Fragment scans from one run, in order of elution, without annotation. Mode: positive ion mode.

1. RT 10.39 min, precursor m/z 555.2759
123.0421 = 100; 181.0837 = 60; 195.1016 = 28; 197.0787 = 56; 209.0780 = 51; 223.0921 = 30; 237.1114 = 87; 251.0890 = 29; 251.1263 = 34; 253.1062 = 35; 267.1203 = 27; 279.1569 = 29; 293.1328 = 31; 295.1505 = 34; 323.1463 = 28; 367.1816 = 34; 552.6307 = 28; 553.2800 = 45

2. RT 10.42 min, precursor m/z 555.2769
123.0426 = 100; 137.0587 = 75; 179.0665 = 30; 181.0832 = 61; 193.0827 = 43; 195.0994 = 53; 197.0776 = 53; 209.0806 = 36; 221.1174 = 52; 223.0943 = 46; 237.1103 = 81; 251.0908 = 30; 251.1275 = 43; 265.1086 = 30; 295.1528 = 30; 311.1454 = 36; 553.2827 = 64; 555.2780 = 37

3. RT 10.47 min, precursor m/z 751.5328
123.0425 = 3; 137.0573 = 2; 179.0693 = 3; 181.0841 = 5; 193.0828 = 3; 209.0767 = 3; 216.9218 = 5; 218.9183 = 2; 226.9504 = 3; 267.1200 = 3; 295.1544 = 3; 469.2822 = 5; 495.2903 = 4; 523.3221 = 12; 524.3259 = 6; 709.3753 = 5; 711.3859 = 3; 751.5319 = 100

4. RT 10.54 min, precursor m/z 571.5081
123.0418 = 13; 137.0578 = 12; 179.0682 = 5; 181.0848 = 12; 193.0850 = 4; 195.1007 = 5; 197.0784 = 9; 209.0780 = 7; 216.9260 = 4; 223.0958 = 5; 237.1109 = 6; 251.1270 = 5; 253.1039 = 5; 295.1516 = 7; 311.1472 = 4; 569.3198 = 5; 569.4899 = 6; 571.5068 = 100

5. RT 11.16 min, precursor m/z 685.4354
123.0424 = 10; 137.0563 = 6; 181.0824 = 4; 193.0830 = 5; 195.0987 = 5; 197.0795 = 8; 209.0781 = 6; 216.9231 = 18; 218.9219 = 6; 226.9516 = 13; 237.1097 = 9; 251.1246 = 7; 253.1059 = 5; 267.1205 = 6; 295.1487 = 5; 367.1729 = 5; 683.6268 = 9; 685.4337 = 100

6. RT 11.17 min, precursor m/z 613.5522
123.0428 = 33; 137.0576 = 15; 158.9665 = 10; 177.0890 = 13; 179.0685 = 12; 181.0842 = 14; 195.0992 = 13; 197.0796 = 9; 211.0955 = 12; 216.9229 = 21; 226.9518 = 17; 237.1091 = 24; 251.1237 = 19; 253.1051 = 10; 295.1542 = 14; 309.1672 = 11; 327.1385 = 12; 613.5515 = 100

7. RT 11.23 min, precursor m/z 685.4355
685.4351 = 100

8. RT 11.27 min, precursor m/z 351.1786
80.9499 = 18; 90.9780 = 25; 123.0415 = 31; 158.9644 = 15; 179.0676 = 15; 181.0835 = 18; 193.0837 = 18; 209.0800 = 14; 216.9221 = 11; 221.1158 = 14; 233.1170 = 11; 235.0953 = 51; 235.1327 = 16; 237.1112 = 20; 291.1575 = 27; 293.1363 = 100; 349.1878 = 28; 351.1761 = 88

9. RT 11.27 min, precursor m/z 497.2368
90.9772 = 36; 121.0638 = 19; 123.0422 = 71; 137.0582 = 21; 158.9647 = 100; 163.0729 = 20; 179.0671 = 21; 181.0833 = 30; 193.0847 = 26; 197.0785 = 21; 209.0795 = 53; 223.0954 = 20; 226.9528 = 36; 235.1322 = 26; 237.1104 = 53; 253.1052 = 25; 295.1526 = 21; 495.2580 = 24

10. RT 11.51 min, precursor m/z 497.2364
90.9775 = 44; 123.0425 = 58; 137.0578 = 29; 158.9650 = 100; 163.0742 = 24; 177.0889 = 22; 181.0836 = 35; 193.0844 = 23; 195.0995 = 22; 209.0801 = 25; 223.0938 = 18; 226.9525 = 79; 237.1098 = 47; 251.1273 = 19; 253.1046 = 19; 267.1191 = 18; 295.1524 = 29; 495.2541 = 28

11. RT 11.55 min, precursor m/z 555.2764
90.9774 = 28; 123.0426 = 77; 158.9651 = 52; 181.0832 = 39; 193.0816 = 26; 195.1008 = 28; 197.0800 = 35; 209.0824 = 25; 211.0956 = 27; 216.9230 = 50; 226.9519 = 100; 237.1107 = 84; 251.1267 = 32; 295.1516 = 38; 311.1494 = 33; 552.6354 = 48; 553.2889 = 43; 555.2728 = 32

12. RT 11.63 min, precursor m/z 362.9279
90.9775 = 100; 123.0412 = 17; 158.9651 = 94; 161.0170 = 10; 179.0689 = 22; 193.0835 = 14; 219.0997 = 9; 226.9534 = 44; 235.0940 = 9; 237.1147 = 9; 251.1293 = 8; 295.1169 = 11; 305.1407 = 16; 305.2079 = 17; 307.1199 = 11; 307.1517 = 28; 361.1541 = 21; 361.2387 = 16

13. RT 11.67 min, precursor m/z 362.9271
90.9772 = 100; 158.9642 = 60; 161.0193 = 10; 193.0844 = 15; 209.0780 = 8; 219.1002 = 7; 223.0970 = 10; 226.9512 = 40; 237.1124 = 11; 251.1244 = 9; 295.1149 = 7; 305.1367 = 12; 307.1139 = 15; 307.1559 = 21; 361.1491 = 12; 361.1896 = 10; 361.2331 = 15; 361.2690 = 11

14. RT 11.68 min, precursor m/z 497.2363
90.9774 = 53; 123.0427 = 40; 137.0570 = 16; 158.9639 = 100; 179.0675 = 31; 181.0827 = 33; 193.0841 = 26; 195.0986 = 15; 197.0789 = 19; 209.0790 = 19; 226.9511 = 82; 237.1102 = 53; 251.1252 = 18; 253.1052 = 23; 267.1208 = 15; 293.1354 = 15; 295.1504 = 15; 495.2553 = 25

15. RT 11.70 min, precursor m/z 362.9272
90.9780 = 100; 123.0428 = 8; 158.9644 = 71; 163.0735 = 6; 179.0703 = 18; 191.0692 = 9; 193.0847 = 13; 219.1012 = 12; 226.9526 = 31; 277.1414 = 11; 295.1125 = 8; 305.1364 = 11; 307.1166 = 12; 307.1521 = 14; 361.1515 = 14; 361.1964 = 8; 361.2326 = 10; 361.2708 = 14

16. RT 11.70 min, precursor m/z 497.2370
90.9780 = 93; 123.0417 = 44; 137.0573 = 25; 158.9644 = 93; 179.0689 = 28; 181.0845 = 39; 193.0842 = 19; 197.0783 = 37; 209.0796 = 24; 226.9510 = 100; 235.1306 = 37; 237.1089 = 49; 251.0906 = 24; 251.1267 = 25; 253.1046 = 22; 293.1398 = 18; 295.1513 = 22; 495.2560 = 31

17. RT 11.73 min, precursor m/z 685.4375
123.0422 = 9; 137.0572 = 4; 179.0676 = 4; 181.0855 = 5; 193.0819 = 5; 195.1004 = 6; 216.9241 = 7; 223.0931 = 4; 226.9518 = 12; 235.1315 = 4; 237.1091 = 7; 253.1057 = 5; 295.1507 = 5; 311.1451 = 5; 365.1559 = 3; 383.1639 = 3; 683.6163 = 7; 685.4363 = 100

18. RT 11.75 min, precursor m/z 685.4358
123.0426 = 9; 158.9653 = 5; 181.0852 = 5; 195.0993 = 3; 197.0801 = 5; 209.0809 = 3; 216.9230 = 6; 226.9525 = 8; 237.1105 = 7; 251.1275 = 6; 253.1059 = 4; 295.1517 = 5; 311.1481 = 4; 323.1472 = 4; 381.1901 = 5; 683.3333 = 4; 683.6285 = 14; 685.4379 = 100

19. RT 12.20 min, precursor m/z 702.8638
90.9773 = 4; 158.9651 = 24; 226.9525 = 100; 227.9555 = 5; 294.9398 = 6; 362.9268 = 17; 430.9141 = 6

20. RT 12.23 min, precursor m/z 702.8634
90.9757 = 17; 158.9649 = 20; 200.9499 = 10; 226.9523 = 100; 280.8964 = 9; 282.8914 = 6; 294.9403 = 6; 362.9253 = 16

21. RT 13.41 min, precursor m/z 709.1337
88.1146 = 5; 539.9980 = 6; 622.0294 = 100; 623.0325 = 18; 705.9844 = 15

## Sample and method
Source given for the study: fish gut microbiome
MS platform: maXis
Material: gut microbiome culture with seaweed
Method: maXis LC-MS/MS
Data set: Seaweed Digestion Cultures
